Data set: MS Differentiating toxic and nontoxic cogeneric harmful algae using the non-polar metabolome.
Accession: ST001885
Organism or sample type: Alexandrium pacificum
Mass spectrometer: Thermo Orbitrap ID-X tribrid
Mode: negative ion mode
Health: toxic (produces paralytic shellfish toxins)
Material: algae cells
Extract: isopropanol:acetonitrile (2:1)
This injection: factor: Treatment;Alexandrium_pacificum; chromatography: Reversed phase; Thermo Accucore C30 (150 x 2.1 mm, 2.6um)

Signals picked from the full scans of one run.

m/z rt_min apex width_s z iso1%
493.463 4.58 3.9e5 11 1 43
551.506 4.58 3.0e5 10 1 39
674.467 4.58 2.7e5 7 - -
1501.139 4.58 1.7e5 4 1 72
291.008 4.58 1.4e5 44 - -
1601.170 4.58 1.3e5 2 1 88
804.548 4.58 1.2e5 4 - -
566.478 4.59 3.6e5 4 1 35
800.589 4.60 8.5e5 5 1 44
576.499 4.60 2.8e5 6 1 52
1502.087 4.60 1.3e5 3 1 91
728.547 4.60 1.2e5 4 - -
763.514 4.61 7.5e5 5 1 54
549.490 4.61 6.4e5 8 1 52
774.573 4.61 3.7e5 4 1 46
690.493 4.61 2.3e5 4 - -
909.517 4.61 1.4e5 4 - -
818.556 4.61 1.3e5 5 - -
509.459 4.62 5.6e5 25 1 42
721.635 4.62 3.0e5 16 1 53
683.489 4.62 2.5e5 4 - -
612.476 4.62 2.4e5 4 1 44
684.493 4.62 1.8e5 3 - -
737.667 4.62 1.4e5 7 - -
790.533 4.62 1.4e5 3 - -
665.609 4.63 6.6e5 8 1 52
691.624 4.63 4.4e5 16 - -
783.521 4.63 4.0e5 4 1 53
887.520 4.63 2.6e5 4 1 61
830.564 4.63 2.4e5 4 1 50
736.483 4.63 1.9e5 4 - -
702.506 4.63 1.8e5 3 - -
650.536 4.63 1.8e5 5 1 43
742.563 4.64 9.0e5 4 1 44
727.496 4.64 7.1e5 5 1 50
798.610 4.64 5.2e5 4 1 44
774.529 4.64 3.2e5 6 1 66
1132.627 4.64 2.5e5 4 1 68
842.555 4.64 2.4e5 4 1 54
769.468 4.64 1.3e5 4 - -
844.571 4.65 2.9e5 5 1 65
879.578 4.65 2.4e5 4 1 66
827.528 4.65 2.2e5 4 1 44
726.500 4.65 2.1e5 5 - -
901.566 4.65 1.7e5 4 - -
823.550 4.65 1.4e5 4 - -
637.552 4.65 1.4e5 5 1 57
759.521 4.65 8.2e5 5 1 64
824.553 4.65 5.0e5 4 1 45
977.652 4.65 1.3e5 3 - -
703.496 4.66 4.7e5 5 1 41
749.492 4.66 3.0e5 4 1 53
1135.350 4.66 1.6e5 4 1 55
644.493 4.67 6.9e5 6 1 41
702.508 4.67 6.7e5 6 1 42
873.498 4.67 2.6e5 4 1 58
802.531 4.67 2.5e5 4 - -
734.519 4.67 1.8e5 4 1 57
656.502 4.67 1.5e5 5 - -
663.568 4.68 1.6e5 7 - -
780.509 4.69 4.3e5 4 1 37
640.625 4.69 1.3e5 4 - -
1252.044 4.70 6.2e5 3 1 88
1214.025 4.70 2.7e5 4 1 101
1074.621 4.70 2.7e5 6 1 79
1311.081 4.70 2.4e5 4 1 89
751.693 4.70 2.4e5 4 1 64
760.504 4.70 2.2e5 5 - -
497.433 4.70 1.9e5 4 - -
673.521 4.70 1.8e5 5 - -
703.527 4.70 1.5e5 5 - -
674.517 4.71 4.8e5 4 1 45
669.436 4.71 3.3e5 5 1 31
843.672 4.71 1.9e5 8 1 62
677.515 4.71 1.9e5 5 1 63
689.584 4.71 1.8e5 6 1 59
745.537 4.71 1.7e5 5 1 56
1337.097 4.71 1.7e5 4 1 108
675.629 4.71 1.4e5 6 - -
1242.016 4.71 1.3e5 3 - -
704.547 4.72 3.7e5 4 1 37
1097.879 4.72 3.5e5 3 1 81
951.513 4.72 2.4e5 3 1 46
754.563 4.72 2.0e5 5 1 49
1110.965 4.72 2.0e5 4 1 73
1365.057 4.73 2.5e5 3 1 75
507.443 4.73 1.6e5 6 1 46
603.511 4.74 1.4e5 7 - -
646.472 4.75 3.1e5 5 1 41
959.913 4.75 2.7e5 4 1 69
829.521 4.76 3.2e5 6 1 49
514.460 4.76 3.2e5 7 - -
937.611 4.76 2.0e5 4 - -
564.507 4.76 1.9e5 5 - -
173.436 4.76 1.8e5 7 - -
939.911 4.76 1.3e5 4 1 62
1214.004 4.77 1.2e5 2 1 65
924.657 4.77 6.1e5 6 1 58
565.456 4.77 3.9e5 6 1 34
1086.948 4.77 1.4e5 4 - -
1240.021 4.77 1.4e5 3 1 98
1161.976 4.78 8.8e5 4 1 81
823.482 4.78 1.7e5 6 1 58
923.524 4.78 1.3e5 6 1 88
699.476 4.79 6.1e5 6 1 49
963.626 4.79 2.5e5 4 1 46
841.657 4.79 1.8e5 8 1 64
1007.612 4.79 1.5e5 6 1 82
523.474 4.80 4.2e5 10 1 42
679.624 4.80 3.8e5 12 - -
563.504 4.80 3.5e5 8 - -
654.531 4.80 3.0e5 6 1 50
745.468 4.80 2.6e5 6 1 47
686.477 4.80 2.5e5 4 1 45
633.473 4.80 2.2e5 6 1 33
830.592 4.80 2.1e5 5 1 47
593.587 4.80 2.0e5 7 - -
1325.973 4.80 1.7e5 4 1 85
733.672 4.80 1.6e5 12 - -
867.545 4.80 1.6e5 6 1 43
1085.945 4.80 1.5e5 4 - -
676.484 4.81 8.9e5 6 - -
684.524 4.81 5.5e5 9 1 46
752.515 4.81 4.8e5 6 - -
855.537 4.81 4.2e5 6 1 57
627.464 4.81 3.5e5 4 1 34
769.547 4.81 3.2e5 6 1 47
705.640 4.81 2.9e5 9 1 54
567.510 4.81 2.0e5 4 1 40
853.620 4.81 1.9e5 4 1 67
589.556 4.81 1.7e5 6 - -
856.579 4.81 1.6e5 4 1 44
1249.942 4.81 1.6e5 7 1 97
649.614 4.82 5.2e5 10 1 41
1124.660 4.82 3.3e5 4 1 62
1111.961 4.82 1.6e5 4 1 72
663.629 4.83 5.4e5 5 1 42
636.521 4.83 5.2e5 6 1 38
1001.971 4.83 2.9e5 3 1 69
979.667 4.83 2.6e5 5 1 74
797.521 4.83 2.3e5 4 1 34
820.317 4.83 1.7e5 5 1 51
661.614 4.84 6.7e5 6 1 54
659.489 4.84 3.9e5 4 1 41
581.457 4.84 3.9e5 4 1 48
493.464 4.84 3.7e5 8 1 41
513.457 4.84 3.4e5 4 - -
693.640 4.84 3.0e5 6 1 55
1275.958 4.84 1.6e5 5 1 61
842.555 4.84 1.6e5 4 - -
1187.992 4.84 1.3e5 3 - -
594.591 4.84 1.2e5 7 - -
549.490 4.85 4.0e5 6 1 37
637.461 4.85 3.3e5 5 1 41
998.514 4.85 2.8e5 4 1 83
649.460 4.85 1.6e5 4 1 44
702.500 4.86 7.3e5 4 - -
689.500 4.86 2.2e5 6 1 48
779.547 4.86 1.9e5 5 - -
838.515 4.86 1.3e5 4 1 59
859.640 4.86 1.3e5 4 - -
729.531 4.87 6.6e5 4 1 42
825.566 4.87 2.7e5 5 1 80
677.515 4.87 2.6e5 4 1 53
771.484 4.87 2.4e5 4 1 42
345.104 4.87 2.0e5 9 - -
903.582 4.88 6.0e5 5 1 50
845.688 4.88 2.7e5 5 1 53
785.536 4.88 2.1e5 6 1 68
829.544 4.89 2.4e5 6 1 56
212.911 4.91 1.2e5 8 - -
750.529 4.92 7.2e5 5 1 40
775.507 4.92 2.0e5 5 1 69
606.510 4.92 1.9e5 5 - -
625.552 4.94 4.3e5 5 1 45
624.520 4.94 3.8e5 4 1 35
156.981 4.94 1.8e5 5 - -
810.276 4.95 5.8e5 6 1 41
159.975 4.95 4.3e5 6 - -
960.679 4.95 1.2e5 4 1 53
652.484 4.96 4.9e5 5 - -
627.465 4.96 2.9e5 5 1 36
991.631 4.96 2.2e5 11 1 64
1201.943 4.96 1.8e5 3 1 77
721.468 4.96 1.5e5 6 - -
829.521 4.96 1.3e5 5 - -
666.531 4.97 1.8e5 6 1 48
609.473 4.97 1.2e5 4 - -
513.457 4.98 1.3e5 7 1 50
995.665 4.98 1.3e5 15 - -
673.460 4.99 2.2e5 4 1 56
870.548 4.99 1.9e5 5 1 55
692.547 4.99 1.7e5 4 1 47
855.537 5.00 5.1e5 6 - -
699.476 5.00 5.1e5 6 1 57
709.505 5.00 5.1e5 7 1 66
683.489 5.00 2.8e5 7 1 48
843.672 5.00 2.1e5 6 1 71
703.563 5.00 2.1e5 5 1 45
580.494 5.01 8.8e5 5 1 37
650.617 5.01 2.1e5 20 1 30
923.525 5.01 1.7e5 6 1 52
830.637 5.01 1.7e5 5 1 65
637.461 5.01 1.3e5 4 - -
752.516 5.01 3.1e5 6 - -
823.483 5.01 1.9e5 5 1 70
856.541 5.02 2.5e5 6 1 33
563.504 5.03 4.4e5 8 1 47
621.546 5.03 1.3e5 11 1 55
622.586 5.04 6.4e5 12 - -
955.667 5.04 4.0e5 5 1 60
726.500 5.04 2.7e5 7 - -
664.633 5.04 1.8e5 9 - -
674.536 5.04 1.3e5 8 - -
507.479 5.05 2.7e5 12 - -
739.516 5.05 1.4e5 5 1 58
814.561 5.06 2.3e5 6 1 59
680.628 5.06 1.9e5 20 1 28
368.999 5.06 1.3e5 5 - -
1149.365 5.06 1.2e5 4 - -
659.489 5.07 7.4e5 4 - -
663.629 5.07 3.6e5 8 - -
706.563 5.07 2.5e5 5 1 62
693.640 5.07 2.1e5 21 1 54
773.467 5.07 1.5e5 5 - -
999.535 5.07 1.4e5 8 - -
771.484 5.08 5.1e5 5 1 44
655.515 5.08 4.4e5 4 1 44
681.531 5.08 2.9e5 4 1 54
662.617 5.08 2.2e5 8 - -
675.629 5.08 2.1e5 7 - -
996.535 5.08 1.9e5 4 1 73
649.460 5.08 1.9e5 2 - -
1000.537 5.08 1.8e5 7 - -
651.568 5.08 1.6e5 5 1 60
635.598 5.09 8.5e5 6 1 42
605.587 5.09 6.1e5 5 1 41
1301.974 5.09 3.0e5 4 1 82
493.463 5.09 2.3e5 5 1 38
1005.683 5.10 7.1e5 4 1 63
716.524 5.10 5.2e5 7 1 42
677.584 5.10 5.0e5 6 1 45
818.592 5.10 2.6e5 6 1 55
698.540 5.10 1.9e5 4 1 38
771.589 5.10 1.4e5 6 1 64
1045.681 5.10 1.3e5 8 1 63
801.565 5.11 7.7e5 4 1 59
607.603 5.11 2.1e5 6 1 43
993.647 5.11 1.6e5 9 1 71
651.520 5.11 1.5e5 4 - -
703.599 5.12 4.1e5 5 1 57
981.524 5.12 1.9e5 3 1 73
639.484 5.13 4.8e5 5 1 46
248.961 5.13 2.9e5 10 - -
1173.291 5.13 2.6e5 4 1 114
789.625 5.13 2.6e5 8 1 59
685.505 5.13 1.6e5 6 - -
729.512 5.13 8.6e5 6 1 50
728.515 5.13 2.2e5 5 - -
844.607 5.14 3.0e5 5 1 57
779.652 5.15 5.3e5 5 1 52
299.099 5.16 3.7e5 30 - -
1080.698 5.16 1.7e5 5 1 68
660.488 5.18 8.9e5 6 1 41
805.668 5.18 8.1e5 5 1 50
811.552 5.18 2.1e5 7 1 59
855.559 5.18 2.1e5 4 1 51
998.514 5.18 2.1e5 7 - -
728.475 5.18 2.0e5 3 1 40
774.465 5.19 2.2e5 5 1 54
721.468 5.19 1.3e5 4 - -
1227.670 5.20 5.0e5 6 1 82
652.484 5.20 1.5e5 4 - -
653.480 5.21 5.9e5 5 1 42
627.464 5.21 5.3e5 3 1 42
1012.566 5.21 2.9e5 5 1 76
613.331 5.21 1.6e5 5 2 66
785.566 5.22 8.2e5 5 1 49
695.503 5.22 4.8e5 4 1 31
753.555 5.22 2.6e5 3 1 61
831.572 5.22 1.6e5 4 - -
1436.166 5.22 1.6e5 4 1 107
733.671 5.22 1.5e5 8 - -
719.656 5.23 4.6e5 19 1 58
584.525 5.23 3.4e5 5 1 41
686.503 5.23 2.8e5 6 1 37
853.554 5.23 2.4e5 4 1 52
511.485 5.23 2.0e5 6 - -
999.517 5.23 1.7e5 10 1 30
689.645 5.23 1.4e5 7 - -
358.994 5.23 1.4e5 25 - -
578.523 5.23 1.3e5 11 - -
749.534 5.24 3.7e5 5 1 32
537.490 5.24 2.7e5 14 1 51
649.514 5.24 2.4e5 4 1 55
521.495 5.24 1.4e5 6 - -
1066.655 5.25 8.1e5 4 1 72
571.497 5.25 3.2e5 4 1 39
705.640 5.25 3.2e5 9 1 41
731.594 5.25 1.4e5 4 1 68
781.563 5.25 1.3e5 4 1 74
1253.974 5.25 7.4e5 5 1 90
1279.973 5.25 4.4e5 4 1 73
577.520 5.25 2.7e5 14 - -
523.511 5.25 2.6e5 4 1 33
1225.981 5.25 2.0e5 3 1 93
653.500 5.25 1.9e5 3 - -
741.579 5.25 1.7e5 4 1 53
1252.977 5.25 1.6e5 5 - -
747.484 5.26 5.9e5 6 1 46
507.479 5.26 4.2e5 4 1 38
855.636 5.26 3.6e5 4 1 69
625.460 5.26 3.4e5 4 1 40
509.495 5.26 2.5e5 7 - -
1093.476 5.26 2.3e5 4 1 100
563.504 5.26 2.3e5 5 1 53
255.233 5.26 2.2e5 3 - -
565.520 5.26 1.5e5 4 - -
791.641 5.26 1.5e5 8 1 63
667.515 5.26 1.4e5 3 - -
736.535 5.27 7.7e5 4 1 40
658.518 5.27 6.7e5 4 1 37
622.541 5.27 3.1e5 4 1 35
706.562 5.27 1.8e5 3 1 42
1626.110 5.27 1.5e5 5 1 133
580.494 5.27 1.4e5 3 - -
858.548 5.28 3.1e5 5 1 50
1490.059 5.28 2.7e5 4 1 107
746.487 5.28 1.4e5 7 - -
923.642 5.28 1.3e5 3 - -
782.525 5.29 9.0e5 5 1 50
1023.521 5.29 2.5e5 2 1 49
1543.026 5.29 1.6e5 4 - -
952.517 5.29 1.3e5 7 - -
1577.079 5.30 7.2e5 3 1 110
943.501 5.31 5.6e5 4 1 76
1699.092 5.31 3.2e5 4 1 128
628.552 5.31 2.4e5 7 1 51
1132.826 5.31 2.2e5 4 - -
173.435 5.31 1.9e5 7 - -
1089.505 5.31 1.4e5 5 1 68
997.519 5.31 1.4e5 4 1 45
1725.109 5.32 7.5e5 4 1 104
705.512 5.32 5.1e5 5 1 45
1067.507 5.32 5.1e5 3 1 102
1836.062 5.32 2.3e5 3 1 102
1570.037 5.33 3.9e5 3 1 119
173.436 5.33 2.6e5 5 - -
884.564 5.34 5.6e5 6 1 45
664.309 5.34 1.9e5 4 - -
704.515 5.34 1.5e5 4 - -
1133.829 5.34 1.3e5 4 1 48
1696.085 5.35 1.4e5 3 1 136
1479.041 5.36 3.1e5 2 1 95
801.565 5.36 2.8e5 4 - -
722.503 5.36 1.6e5 5 - -
1517.057 5.36 1.5e5 2 1 112
684.487 5.37 2.5e5 4 - -
676.513 5.37 2.2e5 3 1 34
789.625 5.37 2.0e5 3 - -
831.559 5.37 1.8e5 3 1 51
735.651 5.37 1.7e5 8 - -
614.517 5.37 1.4e5 3 - -
598.497 5.37 1.3e5 4 - -
692.664 5.37 1.3e5 6 - -
800.626 5.37 5.6e5 6 1 52
605.587 5.37 4.3e5 15 1 52
787.552 5.37 4.2e5 4 1 52
1380.005 5.37 2.3e5 5 1 88
705.640 5.37 2.3e5 22 - -
844.607 5.37 1.5e5 4 - -
845.630 5.37 1.4e5 5 - -
805.729 5.37 1.4e5 4 1 60
687.614 5.37 1.3e5 2 - -
905.652 5.38 6.4e5 5 1 59
797.500 5.38 6.0e5 6 1 56
1354.005 5.38 4.1e5 6 1 106
775.558 5.38 3.8e5 4 1 46
667.515 5.38 2.4e5 4 - -
796.503 5.38 1.8e5 4 - -
248.961 5.38 1.6e5 5 - -
649.577 5.38 1.3e5 7 - -
785.566 5.38 1.3e5 4 1 59
779.725 5.38 1.3e5 8 - -
675.476 5.39 8.8e5 6 1 51
900.658 5.39 7.6e5 5 1 66
985.544 5.39 4.6e5 3 1 20
1121.934 5.39 3.8e5 3 1 66
560.481 5.39 2.0e5 5 - -
694.524 5.39 1.5e5 4 - -
799.482 5.40 5.1e5 6 - -
255.233 5.40 2.9e5 4 1 19
947.678 5.41 1.7e5 11 1 75
580.530 5.41 1.4e5 4 - -
1610.032 5.42 7.9e5 4 1 125
869.561 5.42 4.0e5 6 1 39
1007.865 5.42 3.7e5 4 1 91
991.505 5.42 2.8e5 6 1 70
507.443 5.42 2.0e5 4 - -
1352.028 5.43 6.6e5 4 - -
